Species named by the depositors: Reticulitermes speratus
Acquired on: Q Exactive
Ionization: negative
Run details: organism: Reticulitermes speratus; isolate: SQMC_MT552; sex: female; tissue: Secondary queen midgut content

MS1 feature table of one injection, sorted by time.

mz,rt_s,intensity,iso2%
501.858,412,2.6e4,-
298.914,412,2.4e4,-
330.899,412,2.0e4,-
444.910,412,1.5e4,-
279.857,412,1.4e4,-
252.997,414,2.3e4,-
328.828,414,1.9e4,-
413.212,414,1.7e4,-
339.857,414,1.7e4,-
260.932,415,2.6e4,-
284.950,415,2.0e4,-
375.878,415,2.0e4,-
393.893,415,1.8e4,-
313.872,415,1.6e4,-
475.849,417,2.7e4,-
290.010,417,2.1e4,-
511.792,417,2.0e4,-
298.964,417,1.7e4,-
400.833,417,1.6e4,-
326.909,419,2.7e4,-
519.779,419,2.2e4,-
380.900,419,2.1e4,-
327.887,419,1.8e4,-
411.838,419,1.7e4,-
306.909,419,1.7e4,-
312.855,419,1.7e4,-
274.960,419,1.4e4,-
296.997,419,1.4e4,-
379.866,421,2.7e4,-
358.920,421,2.3e4,-
378.845,421,2.1e4,-
467.818,421,1.7e4,-
350.868,423,2.2e4,-
380.926,423,1.8e4,-
264.935,423,1.7e4,-
353.855,423,1.6e4,-
255.956,423,1.5e4,-
273.882,425,2.0e4,-
333.894,425,1.8e4,-
589.762,425,1.7e4,-
279.857,426,2.0e4,-
262.015,426,1.9e4,-
265.851,426,1.8e4,-
445.832,426,1.8e4,-
402.927,426,1.6e4,-
431.879,426,1.4e4,-
348.891,428,2.4e4,-
520.776,428,2.0e4,-
381.859,428,1.9e4,-
552.777,428,1.9e4,-
337.952,428,1.8e4,-
342.835,428,1.5e4,-
317.880,430,2.1e4,-
256.937,430,1.8e4,-
249.983,432,2.1e4,-
244.985,432,1.7e4,-
384.860,432,1.7e4,-
260.983,432,1.6e4,-
295.916,434,2.3e4,-
321.872,434,2.1e4,-
248.887,434,1.6e4,-
468.833,434,1.5e4,-
434.895,434,1.4e4,-
279.905,434,1.4e4,-
423.836,436,3.2e4,-
386.882,436,2.0e4,-
312.855,436,2.0e4,-
362.865,436,2.0e4,-
276.907,436,1.8e4,-
492.855,436,1.8e4,-
274.890,436,1.7e4,-
373.848,436,1.5e4,-
488.785,436,1.4e4,-
276.995,438,3.0e4,-
427.857,438,2.5e4,-
618.786,438,2.2e4,-
494.789,438,1.9e4,-
386.894,438,1.8e4,-
396.872,440,2.5e4,-
338.874,440,2.0e4,-
339.857,440,1.8e4,-
491.824,442,2.1e4,-
330.886,442,2.0e4,-
402.926,442,1.8e4,-
524.774,442,1.7e4,-
315.050,442,1.5e4,-
541.797,442,1.4e4,-
430.885,444,2.3e4,-
462.879,444,2.2e4,-
231.871,445,2.3e4,-
501.859,445,1.6e4,-
458.861,447,2.4e4,-
378.845,450,2.6e4,-
421.841,450,2.5e4,-
591.762,450,1.8e4,-
444.910,450,1.8e4,-
294.954,450,1.8e4,-
277.145,450,1.6e4,-
298.247,450,1.5e4,-
410.812,450,1.4e4,-
488.878,451,2.3e4,-
473.807,451,1.9e4,-
350.867,451,1.9e4,-
511.817,451,1.9e4,-
430.850,451,1.8e4,-
257.913,451,1.7e4,-
462.804,451,1.6e4,-
467.819,451,1.4e4,-
337.877,451,1.4e4,-
473.838,453,1.9e4,-
412.882,453,1.8e4,-
290.010,453,1.8e4,-
276.896,453,1.7e4,-
456.788,453,1.4e4,-
321.905,455,2.3e4,-
451.843,455,1.6e4,-
457.835,457,2.3e4,-
476.830,457,2.2e4,-
392.869,457,1.9e4,-
449.863,457,1.7e4,-
241.946,457,1.4e4,-
457.119,459,2.5e4,-
459.837,459,2.3e4,-
348.870,459,1.7e4,-
396.909,461,3.0e4,-
377.161,461,1.8e4,-
426.867,461,1.6e4,-
384.862,461,1.4e4,-
252.916,461,1.4e4,-
455.863,463,3.4e4,-
478.850,463,2.8e4,-
439.888,463,2.5e4,-
387.893,463,2.1e4,-
396.872,463,2.0e4,-
431.879,463,1.4e4,-
493.820,465,2.4e4,-
277.877,465,2.3e4,-
426.908,465,2.2e4,-
317.965,465,2.1e4,-
302.942,465,1.9e4,-
537.819,465,1.7e4,-
298.964,465,1.7e4,-
343.045,465,1.4e4,-
384.886,467,2.5e4,-
380.900,467,2.2e4,-
417.285,467,2.1e4,-
521.213,467,1.6e4,-
405.849,467,1.5e4,-
317.848,467,1.4e4,-
556.794,469,2.3e4,-
299.882,469,2.1e4,-
492.804,469,2.0e4,-
552.796,469,1.8e4,-
327.887,469,1.7e4,-
511.792,469,1.5e4,-
343.893,469,1.5e4,-
481.791,471,2.7e4,-
618.764,471,2.7e4,-
589.761,471,2.5e4,-
452.789,471,2.3e4,-
476.775,471,1.7e4,-
492.855,471,1.7e4,-
318.893,473,2.7e4,-
295.916,473,2.0e4,-
470.813,473,1.8e4,-
541.797,473,1.6e4,-
521.844,475,2.8e4,-
491.824,475,2.6e4,-
281.950,475,2.0e4,-
238.997,475,1.4e4,-
327.955,475,1.4e4,-
408.843,477,2.4e4,-
350.867,477,2.1e4,-
522.776,477,1.9e4,-
248.909,477,1.8e4,-
307.890,477,1.7e4,-
292.958,477,1.7e4,-
380.926,477,1.6e4,-
418.845,477,1.6e4,-
439.888,478,3.2e4,-
485.839,478,2.9e4,-
395.130,478,2.6e4,-
396.146,478,2.2e4,-
225.960,478,2.1e4,-
337.916,478,2.1e4,-
254.939,478,2.0e4,-
500.783,478,2.0e4,-
359.898,478,2.0e4,-
575.786,478,1.7e4,-
445.148,480,2.1e4,-
467.819,480,1.9e4,-
339.858,480,1.9e4,-
313.871,480,1.8e4,-
255.956,480,1.5e4,-
416.878,482,2.5e4,-
525.086,482,1.9e4,-
323.910,484,2.7e4,-
439.814,484,2.4e4,-
389.908,484,2.0e4,-
376.891,484,1.8e4,-
